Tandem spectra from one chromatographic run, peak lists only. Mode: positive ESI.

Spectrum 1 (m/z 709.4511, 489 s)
{"peaks": [[707.492, 1.00], [709.449, 0.57], [707.443, 0.51], [706.430, 0.16], [227.129, 0.09], [437.217, 0.06], [521.350, 0.06], [211.093, 0.03], [281.142, 0.03], [195.101, 0.03], [438.228, 0.03], [705.450, 0.03], [177.090, 0.02], [135.081, 0.02], [179.073, 0.02], [123.120, 0.02], [209.081, 0.02], [255.240, 0.02]]}

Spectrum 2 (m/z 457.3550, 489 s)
{"peaks": [[457.354, 1.00], [95.086, 0.09], [107.086, 0.07], [97.066, 0.07], [133.102, 0.05], [189.163, 0.05], [455.346, 0.05], [229.162, 0.04], [455.315, 0.04], [149.132, 0.04], [245.061, 0.04], [123.042, 0.03], [421.346, 0.03], [119.085, 0.03], [125.061, 0.03], [83.048, 0.03]]}

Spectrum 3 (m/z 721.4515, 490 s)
{"peaks": [[721.452, 1.00], [719.435, 0.98], [718.435, 0.27], [291.197, 0.20], [535.328, 0.15], [189.114, 0.13], [227.129, 0.11], [125.095, 0.08], [317.210, 0.07], [537.317, 0.07], [451.235, 0.07], [249.115, 0.07], [155.109, 0.06], [332.198, 0.06], [165.091, 0.06], [193.122, 0.05], [305.152, 0.05], [397.229, 0.05]]}

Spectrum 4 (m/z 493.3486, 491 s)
{"peaks": [[491.336, 1.00], [493.349, 0.53], [163.071, 0.08], [413.320, 0.06], [149.094, 0.05], [107.090, 0.05], [490.316, 0.05], [201.168, 0.04], [205.119, 0.04], [137.099, 0.04], [375.247, 0.03], [176.150, 0.03], [491.246, 0.03], [149.131, 0.03], [193.122, 0.03], [490.377, 0.03], [490.281, 0.03], [331.197, 0.03]]}

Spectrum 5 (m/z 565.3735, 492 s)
{"peaks": [[563.358, 1.00], [565.373, 0.93], [562.348, 0.14], [562.383, 0.14], [282.276, 0.06], [317.213, 0.04], [545.346, 0.04], [163.111, 0.04], [223.097, 0.04], [163.149, 0.04], [265.138, 0.03], [319.227, 0.03], [135.120, 0.03], [207.104, 0.03], [193.123, 0.03], [135.084, 0.03], [251.127, 0.03], [419.251, 0.03]]}

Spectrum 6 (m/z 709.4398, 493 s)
{"peaks": [[707.492, 1.00], [709.446, 0.73], [707.437, 0.60], [706.434, 0.19], [519.329, 0.07], [227.128, 0.07], [521.325, 0.07], [171.105, 0.06], [437.216, 0.06], [125.095, 0.05], [535.327, 0.05], [705.418, 0.04], [522.311, 0.04], [153.090, 0.04], [213.111, 0.04], [179.109, 0.04], [211.095, 0.03], [397.225, 0.03]]}

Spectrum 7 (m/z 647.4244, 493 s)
{"peaks": [[647.422, 1.00], [645.400, 0.67], [529.346, 0.08], [644.396, 0.07], [249.113, 0.06], [335.188, 0.06], [493.353, 0.06], [349.167, 0.05], [405.230, 0.05], [317.170, 0.05], [151.112, 0.05], [189.118, 0.04], [531.369, 0.04], [209.836, 0.04], [247.134, 0.04], [221.114, 0.04], [489.318, 0.04], [283.159, 0.04]]}

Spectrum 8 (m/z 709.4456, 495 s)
{"peaks": [[707.433, 1.00], [709.441, 0.74], [706.427, 0.29], [227.131, 0.22], [519.330, 0.15], [171.102, 0.14], [437.221, 0.09], [151.111, 0.09], [123.080, 0.07], [155.104, 0.07], [689.425, 0.07], [705.412, 0.06], [183.105, 0.06], [353.199, 0.06], [521.319, 0.05], [275.204, 0.05], [135.115, 0.05], [691.443, 0.05]]}

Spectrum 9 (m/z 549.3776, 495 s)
{"peaks": [[549.378, 1.00], [547.363, 0.73], [546.354, 0.12], [509.282, 0.11], [546.407, 0.09], [375.175, 0.05], [510.291, 0.03], [376.177, 0.03], [249.114, 0.02], [125.099, 0.02], [453.215, 0.02], [121.100, 0.02], [249.143, 0.02], [275.164, 0.02], [491.336, 0.02], [291.200, 0.01], [303.160, 0.01], [193.122, 0.01]]}

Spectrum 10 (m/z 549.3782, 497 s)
{"peaks": [[549.378, 1.00], [547.363, 0.64], [546.351, 0.13], [509.283, 0.12], [546.408, 0.06], [375.174, 0.06], [249.113, 0.04], [510.286, 0.03], [431.239, 0.02], [227.130, 0.02], [135.119, 0.02], [376.175, 0.02], [223.129, 0.02], [181.086, 0.02], [195.100, 0.02], [437.245, 0.02], [125.096, 0.01], [251.131, 0.01]]}

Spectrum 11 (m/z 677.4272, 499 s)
{"peaks": [[677.421, 1.00], [675.442, 0.99], [674.445, 0.22], [493.354, 0.18], [674.387, 0.15], [227.129, 0.13], [171.100, 0.11], [559.328, 0.10], [561.342, 0.09], [663.440, 0.08], [125.060, 0.08], [435.231, 0.07], [145.102, 0.07], [417.252, 0.07], [491.306, 0.07], [125.096, 0.07], [209.079, 0.07], [415.233, 0.07]]}

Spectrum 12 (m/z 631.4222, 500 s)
{"peaks": [[629.407, 1.00], [631.418, 0.98], [317.174, 0.87], [629.237, 0.66], [333.167, 0.48], [261.114, 0.34], [409.128, 0.23], [443.354, 0.23], [318.178, 0.23], [425.342, 0.17], [628.388, 0.16], [249.113, 0.13], [149.096, 0.12], [507.202, 0.12], [334.169, 0.10], [93.071, 0.10], [335.223, 0.09], [209.082, 0.09]]}

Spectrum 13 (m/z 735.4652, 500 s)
{"peaks": [[735.468, 1.00], [733.454, 0.59], [732.451, 0.16], [547.361, 0.10], [717.461, 0.07], [437.217, 0.06], [211.092, 0.06], [227.132, 0.05], [249.114, 0.05], [311.083, 0.05], [125.095, 0.05], [545.347, 0.05], [123.039, 0.04], [718.459, 0.04], [133.100, 0.04], [579.353, 0.04], [267.125, 0.04], [163.112, 0.04]]}

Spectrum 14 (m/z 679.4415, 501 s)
{"peaks": [[677.468, 1.00], [677.427, 0.75], [679.441, 0.63], [676.453, 0.29], [676.419, 0.26], [497.255, 0.13], [493.345, 0.10], [227.129, 0.09], [213.113, 0.08], [228.132, 0.07], [409.222, 0.07], [335.188, 0.06], [107.087, 0.06], [319.231, 0.06], [109.102, 0.06], [149.098, 0.05], [401.225, 0.05], [127.111, 0.05]]}

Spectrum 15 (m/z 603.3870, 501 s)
{"peaks": [[603.392, 1.00], [601.375, 0.98], [333.171, 0.23], [600.363, 0.16], [307.188, 0.13], [485.298, 0.11], [365.200, 0.10], [289.180, 0.10], [395.323, 0.09], [390.285, 0.08], [151.075, 0.08], [305.178, 0.08], [389.222, 0.08], [331.157, 0.08], [305.138, 0.07], [377.234, 0.07], [331.191, 0.07], [547.356, 0.07]]}

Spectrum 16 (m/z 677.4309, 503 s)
{"peaks": [[677.431, 1.00], [675.418, 0.88], [674.445, 0.34], [227.128, 0.14], [171.100, 0.10], [189.114, 0.10], [151.113, 0.10], [151.077, 0.09], [409.221, 0.09], [153.091, 0.08], [491.301, 0.08], [519.345, 0.08], [377.203, 0.08], [183.104, 0.07], [213.112, 0.07], [149.097, 0.07], [343.225, 0.07], [559.323, 0.07]]}

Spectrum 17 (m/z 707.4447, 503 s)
{"peaks": [[707.439, 1.00], [705.424, 0.76], [704.445, 0.23], [227.127, 0.15], [519.325, 0.11], [521.335, 0.10], [547.355, 0.09], [245.138, 0.07], [291.193, 0.07], [277.219, 0.07], [107.086, 0.06], [293.213, 0.06], [409.220, 0.05], [437.218, 0.05], [249.114, 0.05], [661.415, 0.05], [167.111, 0.05], [647.343, 0.05]]}

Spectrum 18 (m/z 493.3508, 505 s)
{"peaks": [[493.350, 1.00], [491.337, 0.68], [490.321, 0.11], [211.094, 0.08], [249.149, 0.07], [193.084, 0.06], [163.111, 0.06], [163.074, 0.05], [125.063, 0.05], [185.135, 0.05], [183.102, 0.04], [181.124, 0.04], [97.101, 0.04], [375.244, 0.04], [120.092, 0.04], [321.244, 0.03], [179.105, 0.03], [191.106, 0.03]]}

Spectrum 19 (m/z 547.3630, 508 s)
{"peaks": [[547.362, 1.00], [545.345, 0.30], [545.404, 0.13], [401.230, 0.03], [151.074, 0.03], [123.081, 0.03], [313.276, 0.02], [298.349, 0.02], [544.375, 0.02], [321.242, 0.02], [95.086, 0.02], [227.130, 0.02], [361.234, 0.02], [250.116, 0.02], [363.214, 0.01], [545.263, 0.01], [239.238, 0.01], [179.069, 0.01]]}

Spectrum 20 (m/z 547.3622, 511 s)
{"peaks": [[547.362, 1.00], [545.403, 0.87], [545.347, 0.39], [401.239, 0.03], [544.326, 0.03], [313.276, 0.03], [165.089, 0.03], [109.102, 0.03], [247.134, 0.03], [267.121, 0.02], [249.109, 0.02], [351.225, 0.02], [119.086, 0.02], [431.272, 0.02], [257.156, 0.02], [347.210, 0.02], [205.126, 0.02], [335.182, 0.02]]}

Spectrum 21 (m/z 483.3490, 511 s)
{"peaks": [[483.346, 1.00], [481.336, 0.14], [123.084, 0.07], [167.108, 0.06], [295.151, 0.05], [207.108, 0.04], [125.061, 0.04], [319.110, 0.04], [125.096, 0.04], [201.164, 0.04], [371.251, 0.04], [179.105, 0.04], [375.171, 0.04], [351.187, 0.04]]}

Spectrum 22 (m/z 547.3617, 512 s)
{"peaks": [[547.363, 1.00], [545.404, 0.99], [545.349, 0.31], [401.234, 0.04], [544.338, 0.04], [447.269, 0.03], [321.241, 0.03], [125.094, 0.02], [275.122, 0.02], [135.117, 0.02], [275.161, 0.02], [199.131, 0.02], [377.238, 0.02], [140.070, 0.02], [435.279, 0.02], [391.251, 0.02], [460.260, 0.02], [197.082, 0.02]]}

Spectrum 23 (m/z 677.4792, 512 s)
{"peaks": [[677.480, 1.00], [675.442, 0.24], [674.445, 0.07], [674.412, 0.06], [479.230, 0.03], [619.396, 0.02], [151.114, 0.02], [519.359, 0.02], [345.216, 0.02], [349.235, 0.02], [227.130, 0.02], [275.204, 0.02], [425.220, 0.02], [137.059, 0.02], [171.104, 0.02], [193.123, 0.02], [237.150, 0.02], [279.161, 0.02]]}

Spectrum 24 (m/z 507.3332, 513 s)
{"peaks": [[505.350, 1.00], [507.335, 0.91], [504.346, 0.12], [307.193, 0.07], [479.355, 0.07], [175.110, 0.06], [123.117, 0.06], [279.231, 0.06], [306.211, 0.06], [162.977, 0.06], [181.122, 0.06]]}

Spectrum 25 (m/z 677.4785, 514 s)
{"peaks": [[677.481, 1.00], [675.434, 0.27], [674.454, 0.06], [674.425, 0.05], [561.340, 0.03], [149.096, 0.02], [227.125, 0.02], [363.222, 0.02], [147.082, 0.02], [402.232, 0.02], [317.175, 0.02], [506.305, 0.02], [519.344, 0.02], [435.241, 0.02], [375.211, 0.02], [267.126, 0.02], [283.116, 0.02], [463.302, 0.02]]}

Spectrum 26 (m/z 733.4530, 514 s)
{"peaks": [[733.453, 1.00], [731.451, 0.41], [545.346, 0.16], [730.460, 0.09], [437.219, 0.08], [319.221, 0.08], [227.126, 0.06], [547.368, 0.05], [417.226, 0.04], [546.344, 0.04], [171.103, 0.04], [249.112, 0.04], [543.322, 0.04], [433.223, 0.03], [475.332, 0.03], [147.117, 0.03], [109.101, 0.03], [447.310, 0.03]]}

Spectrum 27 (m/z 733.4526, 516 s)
{"peaks": [[733.452, 1.00], [731.460, 0.48], [545.352, 0.10], [730.454, 0.09], [546.348, 0.07], [730.499, 0.07], [319.225, 0.06], [549.372, 0.05], [437.217, 0.05], [211.094, 0.05], [227.131, 0.04], [433.222, 0.04], [729.456, 0.03], [717.456, 0.03], [417.222, 0.03], [347.185, 0.03], [563.359, 0.03], [233.115, 0.03]]}

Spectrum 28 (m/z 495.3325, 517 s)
{"peaks": [[495.332, 1.00], [493.349, 0.53], [492.336, 0.21], [211.098, 0.10], [355.288, 0.05], [201.090, 0.04], [159.114, 0.04], [139.074, 0.04], [209.084, 0.04], [121.102, 0.04], [441.218, 0.04], [177.087, 0.04], [81.070, 0.04]]}

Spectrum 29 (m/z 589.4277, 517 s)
{"peaks": [[589.429, 1.00], [317.174, 0.15], [587.554, 0.14], [587.392, 0.13], [586.378, 0.04], [586.422, 0.02], [291.161, 0.02], [318.175, 0.02], [411.356, 0.02], [249.150, 0.02], [151.111, 0.02], [313.269, 0.02], [149.131, 0.02], [412.373, 0.02], [529.350, 0.02], [227.128, 0.02], [487.314, 0.02], [183.101, 0.02]]}

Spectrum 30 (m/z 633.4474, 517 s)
{"peaks": [[631.420, 1.00], [633.443, 0.96], [333.169, 0.23], [630.418, 0.17], [317.176, 0.11], [334.172, 0.08], [335.185, 0.07], [319.157, 0.06], [475.337, 0.05], [321.240, 0.05], [107.087, 0.05], [547.363, 0.05], [613.425, 0.04], [193.086, 0.04], [187.151, 0.04], [153.090, 0.04], [323.221, 0.04], [303.193, 0.04]]}

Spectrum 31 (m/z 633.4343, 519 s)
{"peaks": [[631.419, 1.00], [633.436, 0.61], [333.170, 0.23], [630.406, 0.20], [317.170, 0.09], [334.171, 0.08], [315.162, 0.05], [335.185, 0.05], [151.075, 0.05], [631.318, 0.04], [191.109, 0.04], [319.217, 0.04], [95.087, 0.03], [231.137, 0.03], [407.287, 0.03], [461.293, 0.03], [195.103, 0.03], [427.355, 0.03]]}

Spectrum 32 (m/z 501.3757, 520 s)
{"peaks": [[501.378, 1.00], [499.340, 0.11], [499.372, 0.09], [498.360, 0.04], [483.351, 0.02], [499.296, 0.02], [311.257, 0.02], [333.198, 0.02], [95.083, 0.02], [133.105, 0.02], [227.128, 0.02], [269.141, 0.01], [155.107, 0.01]]}

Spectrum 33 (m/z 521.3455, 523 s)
{"peaks": [[521.346, 1.00], [519.369, 0.68], [519.338, 0.46], [211.097, 0.11], [441.337, 0.10], [209.082, 0.09], [163.073, 0.09], [518.348, 0.09], [91.055, 0.07], [321.244, 0.06], [177.091, 0.06], [207.106, 0.06], [293.176, 0.05], [125.094, 0.05], [171.102, 0.05], [393.234, 0.05], [461.350, 0.05], [221.076, 0.05]]}

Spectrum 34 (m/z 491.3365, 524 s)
{"peaks": [[491.336, 1.00], [489.322, 0.47], [147.116, 0.07], [121.100, 0.07], [321.244, 0.06], [125.063, 0.06], [445.304, 0.05], [349.196, 0.05]]}

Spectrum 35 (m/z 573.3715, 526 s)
{"peaks": [[573.379, 1.00], [571.383, 0.27], [313.271, 0.15], [125.094, 0.12], [275.163, 0.12], [261.149, 0.10], [163.115, 0.08], [251.123, 0.08], [123.043, 0.07], [181.082, 0.07], [365.271, 0.07], [517.323, 0.07], [515.334, 0.07], [227.131, 0.07], [179.116, 0.07], [570.379, 0.06], [570.413, 0.06], [171.065, 0.06]]}

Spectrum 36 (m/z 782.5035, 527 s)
{"peaks": [[782.502, 1.00], [779.474, 0.23], [779.527, 0.20], [780.516, 0.15], [780.578, 0.09], [227.128, 0.08], [213.112, 0.06], [171.098, 0.06], [355.265, 0.05], [485.277, 0.05], [125.059, 0.05], [251.127, 0.05], [778.516, 0.05], [195.101, 0.05], [521.420, 0.05], [159.079, 0.04]]}

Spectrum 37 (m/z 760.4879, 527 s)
{"peaks": [[760.491, 1.00], [757.461, 0.13], [758.488, 0.07], [133.085, 0.03], [417.223, 0.03], [166.090, 0.02], [171.103, 0.02], [140.070, 0.02], [423.200, 0.02], [629.358, 0.02], [313.278, 0.02]]}

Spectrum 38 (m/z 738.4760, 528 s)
{"peaks": [[738.476, 1.00], [735.467, 0.18], [736.473, 0.11], [283.267, 0.03], [133.088, 0.02], [601.300, 0.02], [209.118, 0.02], [547.357, 0.02], [549.376, 0.02], [227.127, 0.02], [211.094, 0.02], [321.241, 0.02], [305.209, 0.01], [151.147, 0.01], [89.059, 0.01], [679.463, 0.01], [97.065, 0.01]]}

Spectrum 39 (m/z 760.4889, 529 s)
{"peaks": [[760.490, 1.00], [757.482, 0.18], [758.454, 0.09], [155.106, 0.06], [758.503, 0.05], [757.552, 0.04], [95.086, 0.04], [283.266, 0.04], [226.951, 0.03], [319.198, 0.03], [137.096, 0.03], [431.309, 0.03], [184.077, 0.03], [503.236, 0.03], [421.214, 0.03], [193.120, 0.03], [361.264, 0.02], [575.350, 0.02]]}

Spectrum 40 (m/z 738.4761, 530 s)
{"peaks": [[738.476, 1.00], [735.515, 0.24], [735.470, 0.21], [736.519, 0.14], [736.474, 0.12], [211.094, 0.04], [283.262, 0.03], [181.083, 0.03], [437.214, 0.02], [147.115, 0.02], [547.353, 0.02], [125.097, 0.02], [345.200, 0.02], [455.238, 0.02], [675.404, 0.02], [137.099, 0.02], [335.230, 0.02], [519.364, 0.02]]}

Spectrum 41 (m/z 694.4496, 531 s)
{"peaks": [[694.448, 1.00], [691.501, 0.16], [691.449, 0.09], [692.496, 0.08], [133.086, 0.02], [283.266, 0.02], [575.365, 0.02], [125.099, 0.02], [171.101, 0.02], [227.130, 0.02], [393.226, 0.01], [221.136, 0.01], [177.111, 0.01], [295.154, 0.01], [89.059, 0.01], [155.101, 0.01], [421.245, 0.01], [537.345, 0.01]]}

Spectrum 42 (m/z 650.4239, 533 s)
{"peaks": [[650.423, 1.00], [647.467, 0.17], [648.472, 0.09], [647.408, 0.08], [648.420, 0.04], [283.261, 0.02], [647.559, 0.01], [143.108, 0.01], [167.108, 0.01], [133.086, 0.01], [293.246, 0.01], [137.133, 0.01], [177.115, 0.01], [447.315, 0.01], [589.367, 0.01], [281.140, 0.01], [123.074, 0.01], [144.079, 0.01]]}

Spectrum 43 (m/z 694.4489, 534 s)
{"peaks": [[694.449, 1.00], [691.497, 0.53], [692.497, 0.25], [692.438, 0.07], [401.233, 0.04], [133.088, 0.03], [575.352, 0.03], [283.260, 0.03], [565.374, 0.03], [227.127, 0.02], [415.278, 0.02], [125.096, 0.02], [633.433, 0.02], [111.082, 0.02], [171.100, 0.02], [628.406, 0.02], [439.380, 0.02], [153.092, 0.02]]}

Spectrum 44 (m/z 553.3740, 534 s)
{"peaks": [[550.630, 1.00], [551.635, 0.54], [553.374, 0.38], [551.384, 0.09], [507.370, 0.07], [491.374, 0.05], [265.142, 0.04], [209.119, 0.04], [135.118, 0.04], [145.103, 0.03], [535.364, 0.03], [550.395, 0.03], [508.376, 0.02], [298.346, 0.02], [181.122, 0.02], [297.132, 0.02], [133.103, 0.02], [179.109, 0.02]]}

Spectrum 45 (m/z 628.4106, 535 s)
{"peaks": [[628.409, 1.00], [625.394, 0.02], [283.264, 0.02], [333.171, 0.02], [133.087, 0.02], [89.060, 0.02], [625.047, 0.01], [125.098, 0.01], [359.224, 0.01], [626.421, 0.01], [95.085, 0.01], [441.345, 0.01], [181.089, 0.01], [626.380, 0.01], [97.067, 0.01], [317.168, 0.01], [515.350, 0.01], [155.181, 0.01]]}

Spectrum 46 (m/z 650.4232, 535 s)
{"peaks": [[650.422, 1.00], [647.472, 0.37], [648.474, 0.12], [646.883, 0.02], [647.338, 0.02], [421.238, 0.01], [191.107, 0.01], [349.197, 0.01], [153.090, 0.01], [531.363, 0.01], [333.176, 0.01], [359.216, 0.01], [144.077, 0.01], [647.903, 0.01], [589.406, 0.01], [133.089, 0.01], [165.092, 0.01], [449.353, 0.01]]}

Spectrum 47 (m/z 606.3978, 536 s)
{"peaks": [[606.396, 1.00], [603.444, 0.31], [604.444, 0.14], [283.263, 0.03], [305.174, 0.02], [307.191, 0.02], [317.177, 0.01], [333.168, 0.01], [604.342, 0.01], [133.083, 0.01], [313.274, 0.01], [167.106, 0.01], [249.150, 0.01], [263.167, 0.01], [89.060, 0.01], [237.106, 0.01], [585.391, 0.01], [147.118, 0.01]]}

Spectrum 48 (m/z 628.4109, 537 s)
{"peaks": [[628.408, 1.00], [625.392, 0.04], [626.422, 0.03], [333.169, 0.03], [625.046, 0.02], [331.158, 0.02], [177.112, 0.02], [317.171, 0.02], [191.105, 0.02], [321.240, 0.02], [89.058, 0.02], [625.331, 0.02], [125.098, 0.01], [179.105, 0.01], [195.105, 0.01], [123.044, 0.01], [307.191, 0.01], [383.207, 0.01]]}

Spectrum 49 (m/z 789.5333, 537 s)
{"peaks": [[789.536, 1.00], [787.509, 0.13], [787.461, 0.10], [786.507, 0.05], [165.090, 0.02], [321.240, 0.02], [125.096, 0.02], [275.121, 0.02], [369.212, 0.02], [277.176, 0.02], [431.286, 0.02], [163.111, 0.02], [248.142, 0.01]]}

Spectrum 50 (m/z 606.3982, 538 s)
{"peaks": [[606.396, 1.00], [603.444, 0.36], [604.447, 0.14], [307.188, 0.03], [283.266, 0.03], [317.168, 0.03], [305.175, 0.02], [487.311, 0.02], [247.130, 0.02], [277.220, 0.02], [133.086, 0.02], [195.099, 0.02], [541.289, 0.01], [125.099, 0.01], [535.345, 0.01], [291.122, 0.01], [123.042, 0.01], [137.093, 0.01]]}

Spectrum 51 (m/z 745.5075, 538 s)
{"peaks": [[745.509, 1.00], [743.475, 0.08], [307.158, 0.02], [209.119, 0.01], [195.105, 0.01], [587.347, 0.01], [513.375, 0.01], [143.108, 0.01], [249.110, 0.01], [359.215, 0.01], [742.430, 0.01], [223.132, 0.01], [419.239, 0.01], [447.232, 0.01], [227.130, 0.01], [491.313, 0.01]]}

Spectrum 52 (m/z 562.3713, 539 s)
{"peaks": [[562.369, 1.00], [559.418, 0.29], [560.420, 0.14], [310.312, 0.07], [261.149, 0.07], [282.280, 0.06], [309.325, 0.02], [321.243, 0.02], [263.160, 0.01], [333.200, 0.01], [102.067, 0.01], [89.059, 0.01], [165.091, 0.01], [235.092, 0.01], [133.089, 0.01], [163.114, 0.01], [327.344, 0.01], [123.039, 0.01]]}

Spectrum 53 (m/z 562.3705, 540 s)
{"peaks": [[562.368, 1.00], [559.418, 0.24], [560.423, 0.12], [310.312, 0.09], [282.281, 0.09], [261.147, 0.06], [560.135, 0.04], [559.129, 0.03], [299.311, 0.03], [281.293, 0.03], [233.115, 0.03], [309.327, 0.03], [321.231, 0.02], [327.341, 0.02], [233.078, 0.02], [207.135, 0.02], [189.091, 0.01], [133.086, 0.01]]}

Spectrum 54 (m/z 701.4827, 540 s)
{"peaks": [[701.482, 1.00], [699.466, 0.05], [401.229, 0.03], [698.451, 0.02], [227.128, 0.02], [531.319, 0.01], [405.231, 0.01], [321.126, 0.01], [404.252, 0.01], [179.105, 0.01], [385.240, 0.01], [295.156, 0.01], [267.157, 0.01], [125.095, 0.01], [203.069, 0.01], [347.214, 0.01], [527.343, 0.01], [377.203, 0.01]]}

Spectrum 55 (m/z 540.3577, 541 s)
{"peaks": [[540.357, 1.00], [537.341, 0.07], [537.371, 0.06], [538.351, 0.06], [355.068, 0.04], [285.015, 0.04], [356.070, 0.03], [394.221, 0.03], [393.234, 0.03], [299.071, 0.03], [223.064, 0.03], [177.087, 0.03], [327.249, 0.03], [537.280, 0.02], [226.049, 0.02], [195.103, 0.02], [267.002, 0.02], [211.094, 0.02]]}

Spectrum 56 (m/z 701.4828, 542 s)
{"peaks": [[701.481, 1.00], [699.437, 0.14], [699.487, 0.09], [401.232, 0.06], [698.453, 0.02], [313.274, 0.02], [698.392, 0.02], [699.344, 0.02], [226.951, 0.02], [351.183, 0.02], [172.102, 0.02], [181.081, 0.02], [439.373, 0.02], [317.175, 0.02]]}

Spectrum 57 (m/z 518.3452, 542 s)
{"peaks": [[518.343, 1.00], [515.391, 0.31], [516.397, 0.10], [209.078, 0.06], [516.335, 0.03], [211.098, 0.02], [227.128, 0.02], [177.110, 0.02], [477.336, 0.02], [123.045, 0.02], [125.099, 0.02], [145.100, 0.02]]}

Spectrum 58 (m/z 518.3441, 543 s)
{"peaks": [[518.344, 1.00], [515.387, 0.28], [516.400, 0.11], [209.080, 0.09], [299.061, 0.04], [313.273, 0.04], [211.095, 0.04], [281.055, 0.03], [193.083, 0.02], [321.241, 0.02], [81.070, 0.02], [516.841, 0.02], [333.233, 0.02], [315.181, 0.02]]}

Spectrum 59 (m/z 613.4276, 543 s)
{"peaks": [[613.429, 1.00], [317.173, 0.35], [318.177, 0.10], [427.358, 0.10], [611.426, 0.06], [611.400, 0.05], [319.227, 0.04], [283.265, 0.04], [315.158, 0.02], [428.363, 0.02], [409.346, 0.02], [111.118, 0.02], [173.096, 0.02], [319.182, 0.02], [195.100, 0.02], [610.575, 0.02], [611.902, 0.02], [269.190, 0.01]]}

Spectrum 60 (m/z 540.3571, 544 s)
{"peaks": [[540.360, 1.00], [537.375, 0.28], [538.379, 0.14], [177.089, 0.11], [225.043, 0.10], [421.295, 0.09], [109.102, 0.09], [171.102, 0.09], [465.317, 0.08], [355.068, 0.08], [191.108, 0.07], [181.125, 0.07], [185.123, 0.07], [537.279, 0.06], [107.088, 0.06], [200.955, 0.06], [233.079, 0.06], [256.262, 0.05]]}

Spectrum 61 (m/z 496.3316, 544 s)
{"peaks": [[496.329, 1.00], [493.349, 0.18], [313.275, 0.13], [227.131, 0.11], [97.102, 0.11], [245.143, 0.09], [494.561, 0.08], [483.367, 0.08], [95.087, 0.07], [494.353, 0.06], [123.082, 0.06], [81.072, 0.06], [147.080, 0.05], [137.129, 0.05], [189.112, 0.05], [125.096, 0.05], [123.044, 0.04]]}

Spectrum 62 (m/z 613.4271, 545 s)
{"peaks": [[613.428, 1.00], [317.173, 0.65], [318.178, 0.11], [427.366, 0.10], [611.407, 0.09], [283.265, 0.07], [195.103, 0.05], [319.225, 0.04], [213.112, 0.03], [153.091, 0.03], [313.275, 0.03], [315.160, 0.03], [610.575, 0.03], [610.404, 0.03], [167.108, 0.03], [284.269, 0.03], [428.359, 0.03], [199.151, 0.03]]}

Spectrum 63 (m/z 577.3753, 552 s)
{"peaks": [[575.394, 1.00], [577.379, 0.88], [545.350, 0.22], [574.376, 0.11], [574.428, 0.09], [161.095, 0.08], [233.078, 0.06], [275.160, 0.06], [181.086, 0.05], [123.040, 0.05]]}

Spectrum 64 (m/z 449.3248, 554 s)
{"peaks": [[449.324, 1.00], [447.308, 0.03], [296.166, 0.02], [194.089, 0.02]]}

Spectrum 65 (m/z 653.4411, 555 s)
{"peaks": [[653.440, 1.00], [651.425, 0.34], [650.439, 0.13], [211.097, 0.11], [465.345, 0.07], [466.335, 0.06], [609.446, 0.04], [311.293, 0.04], [107.086, 0.03], [463.304, 0.03], [363.181, 0.03], [395.197, 0.03], [421.345, 0.03], [505.346, 0.03], [381.359, 0.03], [507.294, 0.03], [237.106, 0.03], [491.330, 0.03]]}

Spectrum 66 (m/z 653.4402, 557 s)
{"peaks": [[653.440, 1.00], [651.414, 0.40], [650.443, 0.24], [123.043, 0.09], [211.095, 0.08], [349.202, 0.07], [313.271, 0.07], [181.085, 0.06], [183.103, 0.06], [139.111, 0.06], [138.907, 0.06], [223.095, 0.05], [143.068, 0.05], [109.102, 0.05], [135.120, 0.05]]}

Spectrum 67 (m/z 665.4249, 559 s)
{"peaks": [[665.428, 1.00], [663.456, 0.22], [311.297, 0.19], [662.470, 0.18], [409.186, 0.10], [211.095, 0.09], [491.338, 0.07], [312.299, 0.06], [477.317, 0.06], [505.355, 0.06], [227.129, 0.05], [157.085, 0.04], [347.220, 0.04], [171.107, 0.04], [197.078, 0.04], [207.137, 0.03], [283.262, 0.03], [494.369, 0.03]]}

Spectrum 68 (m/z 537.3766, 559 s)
{"peaks": [[537.378, 1.00], [535.365, 0.27], [211.090, 0.12], [237.111, 0.10], [534.386, 0.08], [193.084, 0.06], [282.287, 0.06], [371.253, 0.06], [281.139, 0.05], [181.085, 0.05]]}

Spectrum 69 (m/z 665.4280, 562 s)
{"peaks": [[665.428, 1.00], [663.442, 0.45], [311.295, 0.40], [662.467, 0.38], [662.432, 0.21], [525.514, 0.11], [209.079, 0.08], [409.186, 0.08], [505.355, 0.08], [312.300, 0.07], [189.110, 0.05], [137.057, 0.05], [347.219, 0.05], [603.427, 0.05], [547.363, 0.05], [519.344, 0.05]]}

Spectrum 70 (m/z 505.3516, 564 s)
{"peaks": [[505.351, 1.00], [503.332, 0.10], [249.110, 0.04], [223.131, 0.03], [502.369, 0.03], [250.116, 0.02], [184.886, 0.02], [219.098, 0.02], [282.972, 0.02]]}

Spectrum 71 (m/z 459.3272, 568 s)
{"peaks": [[459.323, 1.00], [456.353, 0.15], [457.352, 0.13], [457.319, 0.12], [275.275, 0.07], [135.080, 0.07], [107.085, 0.06], [123.039, 0.05], [385.351, 0.05]]}

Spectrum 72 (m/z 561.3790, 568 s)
{"peaks": [[561.377, 1.00], [310.311, 0.65], [282.280, 0.44], [559.397, 0.33], [319.224, 0.23], [263.161, 0.21], [249.109, 0.19], [305.136, 0.12], [281.296, 0.12], [387.248, 0.11], [559.525, 0.11], [505.351, 0.10], [299.307, 0.08], [250.119, 0.07], [313.276, 0.07], [233.115, 0.06], [327.344, 0.06], [261.148, 0.06]]}

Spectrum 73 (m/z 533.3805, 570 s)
{"peaks": [[533.380, 1.00], [531.371, 0.35], [387.244, 0.10], [197.080, 0.06], [249.112, 0.04], [282.284, 0.04], [267.115, 0.04], [177.084, 0.04], [219.144, 0.04]]}

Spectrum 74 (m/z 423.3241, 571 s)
{"peaks": [[423.324, 1.00], [421.226, 0.08], [321.145, 0.07], [184.888, 0.06], [161.098, 0.05], [221.055, 0.04], [203.105, 0.04], [170.155, 0.04], [253.109, 0.04], [124.083, 0.04], [365.202, 0.04], [181.078, 0.04], [243.292, 0.04]]}

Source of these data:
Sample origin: Homo sapiens
Instrument: maXis
Preparation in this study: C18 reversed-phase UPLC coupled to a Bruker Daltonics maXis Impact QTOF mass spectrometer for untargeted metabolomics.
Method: C18 RP-UPLC, Bruker maXis Impact
Project: ONR Fecal match - ONR Plasma match
Tags: human feces, human plasma
